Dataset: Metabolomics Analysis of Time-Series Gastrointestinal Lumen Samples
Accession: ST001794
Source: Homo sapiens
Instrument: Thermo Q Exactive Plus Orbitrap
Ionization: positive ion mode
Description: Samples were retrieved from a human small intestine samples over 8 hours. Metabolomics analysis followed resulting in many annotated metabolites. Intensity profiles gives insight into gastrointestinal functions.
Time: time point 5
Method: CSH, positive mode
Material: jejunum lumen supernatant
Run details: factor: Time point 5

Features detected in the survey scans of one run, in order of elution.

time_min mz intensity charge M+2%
10.02 198.196 1.1e5 - -
10.02 466.887 1.6e5 - -
10.02 214.957 1.6e5 - -
10.02 412.855 1.1e5 - -
10.03 304.262 1.6e5 - -
10.03 284.911 1.5e5 - -
10.03 181.170 1.4e5 - -
10.03 626.351 1.3e5 - -
10.03 714.621 1.1e5 - -
10.04 735.550 2.0e5 1 -
10.04 321.261 1.7e5 - -
10.05 142.004 3.9e5 - -
10.05 359.328 1.0e5 - -
10.05 462.875 1.0e5 - -
10.05 196.159 1.5e5 - -
10.05 399.396 1.4e5 - -
10.05 339.347 1.1e5 - -
10.06 719.577 5.7e5 1 -
10.06 198.178 3.5e5 - -
10.06 214.068 2.6e5 - -
10.06 687.607 2.4e5 - -
10.06 227.207 1.7e5 - -
10.06 534.454 1.2e5 - -
10.06 401.376 1.0e5 - -
10.06 256.047 9.8e4 - -
10.08 213.230 1.6e5 - -
10.08 170.118 1.1e5 - -
10.10 140.998 1.3e5 - -
10.10 760.825 1.2e5 - -
10.10 217.099 1.0e5 - -
10.11 685.535 6.6e5 1 23
10.11 214.036 6.4e5 - -
10.11 220.052 1.4e5 - -
10.11 379.918 1.2e5 - -
10.11 602.862 1.2e5 - -
10.11 416.375 1.1e5 - -
10.12 664.606 4.4e5 1 -
10.12 369.353 2.6e5 - -
10.12 214.065 2.0e5 - -
10.12 1059.839 1.8e5 1 -
10.12 524.845 1.2e5 - -
10.12 695.576 1.0e5 - -
10.13 1316.131 1.6e5 1 61
10.14 180.103 1.4e5 - -
10.14 401.375 9.7e4 - -
10.15 196.181 1.7e5 - -
10.16 215.106 1.1e5 - -
10.17 666.838 1.0e5 - -
10.18 422.328 1.3e5 - -
10.18 448.352 1.1e5 - -
10.18 319.245 9.9e4 - -
10.19 160.032 1.0e5 - -
10.20 198.957 1.1e5 - -
10.21 218.085 1.8e5 - -
10.21 469.331 1.2e5 - -
10.21 197.168 1.2e5 - -
10.22 548.830 1.1e5 - -
10.24 252.047 2.2e5 - -
10.24 198.236 1.0e5 - -
10.24 213.229 1.8e5 - -
10.24 214.958 1.7e5 - -
10.24 180.103 1.5e5 - -
10.25 196.159 1.7e5 - -
10.26 196.120 1.2e5 - -
10.27 214.036 5.3e5 - -
10.27 158.020 1.3e5 - -
10.27 546.833 1.5e5 - -
10.27 903.744 1.1e5 - -
10.28 711.550 5.0e5 1 -
10.28 690.621 1.8e5 1 -
10.28 369.352 1.6e5 - -
10.28 366.374 1.6e5 - -
10.28 1085.854 1.5e5 1 -
10.28 566.891 1.4e5 - -
10.29 214.106 3.8e5 - -
10.29 130.132 9.7e4 - -
10.30 152.144 9.8e4 - -
10.33 350.255 1.7e5 - -
10.33 198.197 1.4e5 - -
10.33 161.008 1.1e5 - -
10.37 804.550 3.2e5 1 -
10.37 334.237 2.0e5 - -
10.37 469.331 1.7e5 - -
10.37 626.351 1.1e5 1 -
10.37 332.221 1.1e5 - -
10.38 142.004 4.4e5 - -
10.38 480.843 1.2e5 - -
10.38 360.325 1.2e5 - -
10.38 183.195 9.9e4 - -
10.39 159.027 1.3e5 - -
10.39 158.064 1.0e5 - -
10.39 188.129 9.9e4 - -
10.40 342.870 1.1e5 - -
10.40 196.162 1.1e5 - -
10.40 122.097 1.0e5 - -
10.40 140.998 1.2e5 - -
10.41 214.106 5.7e5 - -
10.41 158.020 1.3e5 - -
10.42 241.223 1.0e5 - -
10.43 490.871 1.4e5 - -
